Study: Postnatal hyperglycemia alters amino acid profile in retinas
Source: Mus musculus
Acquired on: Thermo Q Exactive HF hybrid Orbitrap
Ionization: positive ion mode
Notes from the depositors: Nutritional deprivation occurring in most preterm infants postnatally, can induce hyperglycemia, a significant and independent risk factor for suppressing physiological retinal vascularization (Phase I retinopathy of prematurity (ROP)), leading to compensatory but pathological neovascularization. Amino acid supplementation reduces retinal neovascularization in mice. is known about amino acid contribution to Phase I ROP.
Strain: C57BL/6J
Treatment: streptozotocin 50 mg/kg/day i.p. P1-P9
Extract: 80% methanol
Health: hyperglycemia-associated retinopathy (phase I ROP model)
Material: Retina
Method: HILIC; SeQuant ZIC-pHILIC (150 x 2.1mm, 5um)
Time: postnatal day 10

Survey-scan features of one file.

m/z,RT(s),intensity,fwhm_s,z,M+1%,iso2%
279.251,349,3.5e4,29,-,-,-
628.323,349,3.4e4,16,-,-,-
267.707,349,3.3e4,16,-,-,-
272.096,350,3.3e5,19,2,32,-
312.068,350,7.5e4,13,-,-,-
461.625,350,3.2e4,13,-,-,-
83.075,350,3.1e4,37,-,-,-
543.186,352,7.1e4,16,-,-,-
309.130,352,6.8e4,17,-,-,-
557.182,352,4.8e4,19,-,-,-
268.411,352,3.9e4,16,-,-,-
876.118,352,3.7e4,22,-,-,-
226.191,352,3.3e4,17,-,-,-
353.428,352,3.3e4,24,-,-,-
170.096,352,3.1e4,36,-,-,-
225.948,353,1.7e5,35,-,-,-
202.107,353,1.3e5,5,-,-,-
268.421,353,7.8e4,13,-,-,-
238.099,353,5.6e4,9,-,-,-
235.012,353,5.3e4,20,-,-,-
203.102,353,4.8e4,24,-,-,-
161.165,353,3.9e4,85,-,-,-
628.314,353,3.9e4,24,-,-,-
109.051,353,3.9e4,25,-,-,-
268.261,354,1.5e5,12,-,-,-
271.598,354,8.4e4,21,-,-,-
192.052,354,8.3e4,24,-,-,-
295.104,354,4.2e4,20,-,-,-
269.186,356,1.8e5,21,-,-,-
134.055,356,1.1e5,12,-,-,-
199.973,356,6.4e4,22,-,-,-
269.322,356,6.1e4,9,-,-,-
67.151,356,5.5e4,7,-,-,-
138.063,356,3.4e4,18,-,-,-
267.943,357,1.1e5,6,-,-,-
481.187,357,5.5e4,20,-,-,-
260.160,357,4.6e4,20,-,-,-
876.318,357,3.8e4,29,-,-,-
904.771,357,3.6e4,29,-,-,-
175.053,358,2.7e5,18,1,8,-
135.026,358,6.8e4,14,-,-,-
193.044,358,6.7e4,16,-,-,-
390.088,358,4.1e4,28,-,-,-
106.972,358,4.1e4,9,-,-,-
83.047,358,3.6e4,55,-,-,-
495.200,358,3.1e4,15,-,-,-
123.055,359,3.4e5,43,-,-,-
274.164,359,1.2e5,26,-,-,-
112.051,359,1.1e5,17,-,-,-
258.108,359,8.3e4,19,-,-,-
137.031,359,8.0e4,19,-,-,-
177.991,359,5.8e4,17,-,-,-
222.794,359,5.5e4,18,-,-,-
303.216,359,4.1e4,26,-,-,-
268.163,359,3.7e4,7,-,-,-
139.033,359,3.4e4,9,-,-,-
220.060,361,1.9e5,7,-,-,-
134.000,361,9.3e4,11,-,-,-
179.060,361,9.3e4,19,-,-,-
257.113,361,6.4e4,21,-,-,-
209.041,361,6.4e4,20,-,-,-
222.125,361,6.0e4,19,-,-,-
268.264,361,5.9e4,6,-,-,-
268.422,361,4.6e4,5,-,-,-
129.066,361,4.0e4,56,-,-,-
76.040,361,3.9e4,67,-,-,-
279.093,361,3.7e4,56,-,-,-
180.102,361,3.5e4,30,-,-,-
220.177,362,2.1e5,7,-,-,-
238.107,362,1.1e5,22,-,-,-
99.056,362,8.6e4,41,-,-,-
186.114,362,5.6e4,20,-,-,-
172.152,362,5.5e4,22,-,-,-
339.345,362,3.9e4,49,-,-,-
257.149,362,3.3e4,34,-,-,-
223.107,362,3.1e4,25,-,-,-
200.139,363,4.8e4,27,-,-,-
155.081,364,4.7e4,18,-,-,-
268.186,366,1.7e5,17,-,-,-
221.115,366,8.2e4,23,-,-,-
247.111,366,6.4e4,23,-,-,-
311.126,366,5.4e4,22,-,-,-
268.342,366,4.6e4,10,-,-,-
136.033,367,1.9e5,14,-,-,-
184.097,367,1.8e5,22,1,9,-
139.050,367,8.5e4,26,-,-,-
231.084,367,3.7e4,16,-,-,-
242.031,367,3.1e4,16,-,-,-
136.090,368,1.4e5,15,-,-,-
246.114,368,9.1e4,23,-,-,-
172.133,368,4.3e4,22,-,-,-
137.059,369,3.1e5,30,-,-,-
264.082,369,2.0e5,20,1,12,-
355.172,369,9.5e4,14,-,-,-
324.091,369,7.0e4,21,-,-,-
304.915,369,5.9e4,45,-,-,-
124.039,369,5.2e4,26,-,-,-
314.091,369,4.3e4,10,-,-,-
234.982,369,3.6e4,22,-,-,-
265.175,369,3.5e4,22,-,-,-
225.948,371,2.7e5,29,-,-,-
220.060,371,2.2e5,8,-,-,-
215.139,371,1.6e5,59,-,-,-
268.026,371,1.6e5,8,-,-,-
302.917,371,1.3e5,60,-,-,-
461.210,371,1.1e5,21,1,19,-
258.074,371,9.8e4,18,-,-,-
182.056,371,8.2e4,19,-,-,-
453.187,371,4.7e4,27,-,-,-
304.074,371,4.7e4,19,-,-,-
293.074,371,3.8e4,16,-,-,-
256.165,372,3.7e4,81,-,-,-
126.066,375,1.9e5,21,-,-,-
303.925,375,1.3e5,41,-,-,-
242.113,375,1.2e5,21,-,-,-
305.923,375,4.9e4,37,-,-,-
176.070,375,3.2e4,15,-,-,-
158.117,376,2.9e5,17,1,8,-
114.092,376,2.2e5,6,-,-,-
271.092,376,9.5e4,21,-,-,-
275.075,376,3.6e4,23,-,-,-
346.073,376,3.2e4,17,-,-,-
74.061,377,1.6e5,12,-,-,-
114.088,377,1.3e5,11,-,-,-
276.126,377,8.4e4,30,-,-,-
342.156,377,4.3e4,21,-,-,-
333.176,377,3.8e4,12,-,-,-
310.176,377,3.7e4,43,-,-,-
226.068,377,3.5e4,24,-,-,-
178.053,379,3.9e5,20,1,7,4
114.044,379,1.5e5,6,-,-,-
182.060,379,1.2e5,20,-,-,-
233.113,379,4.5e4,23,-,-,-
328.139,379,3.9e4,23,-,-,-
156.077,379,3.4e4,32,-,-,-
138.055,380,5.3e4,19,-,-,-
168.925,380,3.1e4,15,-,-,-
90.056,382,2.7e5,22,-,-,-
340.020,382,5.1e4,20,-,-,-
169.959,382,4.7e4,14,-,-,-
167.069,382,3.9e4,18,-,-,-
130.930,382,3.5e4,14,-,-,-
146.081,383,3.9e5,20,1,4,-
211.996,383,2.0e5,17,-,-,-
126.022,383,1.6e5,17,-,-,-
128.933,383,1.1e5,14,-,-,-
234.876,383,7.5e4,13,-,-,-
317.939,383,5.7e4,14,-,-,-
236.873,383,5.5e4,13,-,-,-
114.000,383,4.1e4,8,-,-,-
114.132,383,3.1e4,11,-,-,-
130.086,384,8.3e4,21,-,-,-
185.059,384,3.8e4,13,-,-,-
168.032,386,2.1e5,15,-,-,-
190.014,386,1.4e5,15,-,-,-
200.091,386,7.7e4,23,-,-,-
187.144,386,5.1e4,17,-,-,-
168.065,386,3.2e4,28,-,-,-
114.044,387,4.0e5,11,-,-,-
130.050,387,1.2e5,14,-,-,-
84.045,387,7.8e4,18,-,-,-
186.076,387,6.9e4,18,-,-,-
218.080,387,6.8e4,14,-,-,-
115.063,389,3.7e5,15,1,4,-
227.125,389,2.1e5,13,1,7,-
171.076,389,1.1e5,20,-,-,-
279.131,389,6.7e4,14,-,-,-
85.029,389,3.6e4,24,-,-,-
240.084,389,3.5e4,20,-,-,-
86.061,390,2.5e5,24,-,-,-
136.048,390,2.2e5,18,-,-,-
373.002,390,9.0e4,13,-,-,-
192.105,390,3.3e4,17,-,-,-
374.999,390,3.2e4,10,-,-,-
114.045,391,3.2e5,17,1,5,-
256.027,391,2.3e5,20,-,-,-
273.053,391,2.1e5,20,1,10,-
226.082,391,1.1e5,17,-,-,-
255.145,391,1.1e5,30,1,11,-
189.123,391,8.8e4,24,-,-,-
325.154,391,6.1e4,14,-,-,-
198.043,391,6.0e4,18,-,-,-
251.102,391,5.2e4,19,-,-,-
206.048,391,4.0e4,18,-,-,-
380.117,391,3.4e4,9,-,-,-
100.040,391,3.3e4,26,-,-,-
114.089,393,3.2e5,14,-,-,-
218.197,393,5.7e4,21,-,-,-
141.097,393,4.4e4,10,-,-,-
283.128,393,4.4e4,23,-,-,-
215.048,394,7.1e4,18,-,-,-
211.105,394,5.3e4,16,-,-,-
175.108,394,4.6e4,14,-,-,-
202.014,394,4.3e4,22,-,-,-
289.040,396,2.2e5,14,-,-,-
193.094,396,2.1e5,16,-,-,-
456.066,396,1.2e5,13,1,14,-
295.036,396,1.1e5,17,-,-,-
144.065,396,1.1e5,29,-,-,-
326.145,396,9.2e4,19,1,19,-
